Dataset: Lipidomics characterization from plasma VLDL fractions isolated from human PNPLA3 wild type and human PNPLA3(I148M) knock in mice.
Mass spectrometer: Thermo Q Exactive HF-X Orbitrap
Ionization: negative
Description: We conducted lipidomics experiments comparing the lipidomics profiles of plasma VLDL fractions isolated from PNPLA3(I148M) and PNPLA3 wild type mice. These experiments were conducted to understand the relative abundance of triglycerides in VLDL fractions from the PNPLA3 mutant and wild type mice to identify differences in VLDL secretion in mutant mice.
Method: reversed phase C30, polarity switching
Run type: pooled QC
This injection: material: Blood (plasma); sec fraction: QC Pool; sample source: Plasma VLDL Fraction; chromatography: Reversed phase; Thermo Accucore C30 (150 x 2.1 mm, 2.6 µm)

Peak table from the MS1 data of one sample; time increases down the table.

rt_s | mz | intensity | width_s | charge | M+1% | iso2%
300 | 616.871 | 1.3e5 | 26 | - | - | -
300 | 1305.953 | 8.6e4 | 17 | - | - | -
301 | 249.006 | 2.9e5 | 16 | - | - | -
301 | 552.943 | 1.3e5 | 56 | - | - | -
301 | 621.868 | 9.9e4 | 47 | - | - | -
303 | 250.160 | 9.0e4 | 8 | - | - | -
303 | 247.796 | 8.5e4 | 5 | - | - | -
303 | 472.911 | 8.5e4 | 42 | - | - | -
304 | 624.859 | 1.5e5 | 55 | - | - | -
304 | 236.930 | 1.4e5 | 21 | - | - | -
305 | 522.910 | 8.9e4 | 35 | - | - | -
305 | 548.948 | 8.6e4 | 41 | - | - | -
306 | 590.898 | 1.0e5 | 38 | - | - | -
306 | 490.859 | 9.5e4 | 98 | - | - | -
306 | 1165.987 | 8.5e4 | 6 | - | - | -
307 | 480.310 | 3.3e5 | 10 | - | - | -
307 | 542.853 | 9.4e4 | 51 | - | - | -
307 | 602.854 | 9.2e4 | 56 | - | - | -
308 | 481.924 | 8.8e4 | 27 | - | - | -
308 | 357.063 | 1.9e5 | 7 | - | - | -
309 | 584.842 | 9.2e4 | 31 | - | - | -
310 | 248.941 | 3.2e5 | 10 | - | - | -
310 | 481.314 | 9.5e4 | 9 | - | - | -
310 | 249.118 | 9.4e4 | 108 | - | - | -
311 | 249.002 | 2.5e5 | 11 | - | - | -
311 | 249.213 | 1.7e5 | 45 | - | - | -
311 | 486.952 | 8.6e4 | 81 | - | - | -
313 | 248.731 | 2.6e5 | 22 | - | - | -
313 | 644.804 | 9.1e4 | 48 | - | - | -
316 | 248.945 | 2.3e5 | 4 | - | - | -
316 | 224.896 | 1.4e5 | 8 | - | - | -
317 | 249.007 | 2.5e5 | 8 | - | - | -
317 | 248.830 | 1.0e5 | 29 | - | - | -
318 | 356.914 | 8.4e4 | 59 | - | - | -
318 | 248.939 | 2.6e5 | 5 | - | - | -
318 | 224.894 | 1.6e5 | 19 | - | - | -
318 | 401.088 | 9.7e4 | 30 | - | - | -
319 | 250.160 | 9.8e4 | 24 | - | - | -
319 | 235.919 | 8.5e4 | 27 | - | - | -
321 | 249.015 | 1.1e5 | 7 | - | - | -
321 | 248.827 | 1.0e5 | 15 | - | - | -
321 | 668.842 | 9.8e4 | 29 | - | - | -
327 | 249.002 | 3.0e5 | 11 | - | - | -
327 | 248.941 | 3.2e5 | 8 | - | - | -
327 | 371.119 | 1.0e5 | 43 | - | - | -
327 | 247.795 | 9.5e4 | 28 | - | - | -
328 | 458.895 | 1.2e5 | 122 | - | - | -
328 | 514.922 | 1.0e5 | 85 | - | - | -
328 | 242.177 | 8.4e4 | 11 | - | - | -
329 | 248.945 | 2.5e5 | 4 | - | - | -
331 | 249.006 | 2.4e5 | 4 | - | - | -
335 | 226.966 | 9.0e4 | 59 | - | - | -
335 | 1766.949 | 1.3e5 | 5 | - | - | -
335 | 224.890 | 9.9e4 | 13 | - | - | -
337 | 249.006 | 3.0e5 | 9 | - | - | -
338 | 1633.947 | 9.2e4 | 34 | - | - | -
338 | 494.853 | 9.2e4 | 33 | - | - | -
339 | 248.939 | 2.6e5 | 4 | - | - | -
341 | 248.907 | 2.0e5 | 9 | - | - | -
341 | 224.803 | 8.9e4 | 30 | - | - | -
344 | 245.989 | 1.1e5 | 55 | - | - | -
344 | 1766.947 | 9.6e4 | 15 | - | - | -
346 | 249.002 | 2.7e5 | 4 | - | - | -
347 | 540.924 | 1.0e5 | 87 | - | - | -
347 | 314.022 | 8.5e4 | 22 | - | - | -
350 | 248.949 | 2.9e5 | 79 | - | - | -
351 | 632.884 | 1.0e5 | 17 | - | - | -
351 | 245.989 | 8.7e4 | 11 | - | - | -
352 | 248.945 | 3.2e5 | 11 | - | - | -
352 | 554.939 | 8.6e4 | 16 | - | - | -
354 | 249.002 | 2.2e5 | 4 | - | - | -
354 | 248.830 | 1.0e5 | 43 | - | - | -
354 | 236.930 | 8.9e4 | 8 | - | - | -
355 | 242.177 | 8.4e4 | 8 | - | - | -
357 | 249.006 | 2.9e5 | 9 | - | - | -
357 | 248.937 | 1.5e5 | 3 | - | - | -
357 | 230.956 | 9.5e4 | 67 | - | - | -
358 | 248.928 | 8.4e4 | 10 | - | - | -
360 | 688.787 | 8.5e4 | 14 | - | - | -
361 | 249.002 | 2.7e5 | 5 | - | - | -
361 | 316.096 | 8.4e4 | 7 | - | - | -
362 | 582.378 | 1.1e5 | 11 | - | - | -
362 | 249.117 | 9.0e4 | 65 | - | - | -
363 | 1533.953 | 1.0e5 | 8 | - | - | -
363 | 438.808 | 8.6e4 | 11 | - | - | -
364 | 331.973 | 9.4e4 | 84 | - | - | -
365 | 248.945 | 2.9e5 | 4 | - | - | -
365 | 236.930 | 2.1e5 | 5 | - | - | -
365 | 362.876 | 1.3e5 | 5 | - | - | -
365 | 250.981 | 1.2e5 | 22 | - | - | -
366 | 249.006 | 2.7e5 | 5 | - | - | -
366 | 226.966 | 8.7e4 | 27 | - | - | -
367 | 224.891 | 1.2e5 | 16 | - | - | -
371 | 249.002 | 3.3e5 | 4 | - | - | -
372 | 248.941 | 3.3e5 | 5 | - | - | -
372 | 248.949 | 2.8e5 | 32 | - | - | -
372 | 249.220 | 1.5e5 | 25 | - | - | -
372 | 229.051 | 8.5e4 | 27 | - | - | -
373 | 1466.971 | 1.0e5 | 50 | - | - | -
373 | 1766.947 | 9.6e4 | 13 | - | - | -
375 | 588.835 | 8.9e4 | 5 | - | - | -
376 | 401.089 | 8.7e4 | 4 | - | - | -
378 | 1633.948 | 9.7e4 | 11 | - | - | -
379 | 1366.975 | 8.6e4 | 28 | - | - | -
383 | 245.989 | 8.4e4 | 13 | - | - | -
384 | 248.938 | 1.9e5 | 11 | - | - | -
387 | 561.879 | 9.6e4 | 17 | - | - | -
388 | 212.965 | 8.9e4 | 46 | - | - | -
388 | 1466.970 | 8.9e4 | 17 | - | - | -
388 | 572.822 | 8.4e4 | 22 | - | - | -
390 | 255.233 | 8.7e4 | 4 | - | - | -
391 | 538.927 | 2.8e5 | 59 | - | - | -
391 | 610.843 | 2.1e5 | 10 | - | - | -
391 | 542.853 | 1.5e5 | 11 | - | - | -
391 | 632.884 | 1.4e5 | 72 | - | - | -
391 | 586.838 | 1.4e5 | 19 | - | - | -
391 | 644.805 | 1.3e5 | 39 | - | - | -
391 | 249.964 | 1.1e5 | 6 | - | - | -
392 | 536.930 | 3.3e5 | 17 | - | - | -
392 | 794.952 | 2.4e5 | 27 | - | - | -
392 | 548.948 | 1.4e5 | 16 | - | - | -
392 | 690.784 | 1.3e5 | 20 | - | - | -
392 | 660.818 | 1.0e5 | 28 | - | - | -
393 | 588.901 | 3.7e5 | 89 | 1 | 24 | 44
393 | 574.885 | 3.6e5 | 21 | - | - | -
393 | 656.823 | 3.2e5 | 91 | - | - | -
393 | 640.810 | 2.4e5 | 27 | - | - | -
393 | 538.861 | 2.3e5 | 91 | - | - | -
393 | 844.947 | 1.4e5 | 7 | - | - | -
393 | 494.853 | 1.4e5 | 12 | - | - | -
393 | 556.871 | 1.3e5 | 19 | - | - | -
393 | 666.844 | 1.3e5 | 10 | - | - | -
393 | 587.907 | 1.1e5 | 16 | - | - | -
393 | 472.911 | 1.1e5 | 15 | - | - | -
394 | 608.846 | 3.5e5 | 86 | - | - | -
394 | 552.878 | 3.2e5 | 90 | - | - | -
394 | 652.829 | 2.5e5 | 95 | - | - | -
394 | 624.859 | 2.2e5 | 82 | - | - | -
394 | 224.894 | 1.7e5 | 40 | - | - | -
394 | 688.787 | 1.5e5 | 36 | - | - | -
394 | 668.842 | 1.4e5 | 21 | - | - | -
394 | 636.878 | 1.4e5 | 31 | - | - | -
395 | 548.883 | 1.3e5 | 9 | - | - | -
395 | 506.872 | 1.3e5 | 103 | - | - | -
395 | 251.092 | 1.0e5 | 13 | - | - | -
395 | 694.958 | 9.1e4 | 12 | - | - | -
396 | 534.932 | 1.8e5 | 29 | - | - | -
396 | 249.964 | 1.2e5 | 6 | - | - | -
396 | 349.873 | 1.0e5 | 6 | - | - | -
396 | 301.525 | 8.4e4 | 11 | - | - | -
396 | 482.958 | 2.3e5 | 81 | - | - | -
396 | 670.839 | 1.2e5 | 97 | - | - | -
396 | 486.952 | 1.2e5 | 85 | - | - | -
396 | 504.878 | 1.1e5 | 56 | - | - | -
397 | 357.063 | 2.9e5 | 8 | - | - | -
397 | 506.897 | 2.5e5 | 92 | - | - | -
397 | 354.302 | 1.5e5 | 8 | - | - | -
397 | 401.088 | 1.4e5 | 7 | - | - | -
397 | 250.981 | 1.2e5 | 9 | - | - | -
397 | 584.841 | 1.1e5 | 15 | - | - | -
397 | 623.865 | 1.0e5 | 82 | - | - | -
397 | 242.177 | 9.4e4 | 39 | - | - | -
397 | 346.885 | 9.3e4 | 15 | - | - | -
398 | 554.939 | 1.4e5 | 36 | - | - | -
399 | 470.939 | 2.8e5 | 68 | - | - | -
399 | 536.864 | 1.9e5 | 83 | - | - | -
399 | 249.964 | 1.2e5 | 7 | - | - | -
400 | 516.919 | 3.4e5 | 94 | 1 | 27 | -
400 | 248.950 | 3.3e5 | 29 | - | - | -
400 | 568.893 | 2.2e5 | 80 | - | - | -
400 | 500.907 | 1.7e5 | 16 | - | - | -
400 | 658.820 | 1.7e5 | 24 | - | - | -
400 | 602.854 | 1.7e5 | 13 | - | - | -
400 | 540.924 | 1.6e5 | 23 | - | - | -
400 | 311.169 | 1.6e5 | 22 | - | - | -
400 | 600.919 | 1.3e5 | 24 | - | - | -
400 | 598.923 | 1.1e5 | 69 | - | - | -
400 | 372.114 | 1.1e5 | 11 | - | - | -
400 | 585.910 | 1.0e5 | 23 | - | - | -
400 | 602.917 | 9.6e4 | 5 | - | - | -
400 | 650.832 | 9.5e4 | 30 | - | - | -
400 | 353.955 | 8.8e4 | 7 | - | - | -
401 | 604.852 | 3.7e5 | 93 | - | - | -
401 | 468.942 | 2.9e5 | 65 | - | - | -
401 | 554.874 | 2.7e5 | 62 | - | - | -
401 | 540.858 | 2.0e5 | 69 | - | - | -
401 | 642.808 | 1.9e5 | 31 | - | - | -
401 | 638.813 | 1.9e5 | 19 | - | - | -
401 | 621.868 | 1.5e5 | 23 | - | - | -
401 | 508.869 | 1.1e5 | 60 | - | - | -
402 | 552.943 | 2.6e5 | 33 | - | - | -
402 | 638.875 | 1.1e5 | 15 | - | - | -
402 | 692.782 | 1.0e5 | 25 | - | - | -
403 | 550.945 | 2.3e5 | 76 | - | - | -
404 | 756.945 | 9.6e4 | 6 | - | - | -
404 | 348.857 | 8.9e4 | 10 | - | - | -
404 | 514.894 | 8.8e4 | 33 | - | - | -
405 | 634.881 | 1.7e5 | 54 | - | - | -
405 | 480.961 | 1.0e5 | 49 | - | - | -
405 | 470.913 | 1.0e5 | 68 | - | - | -
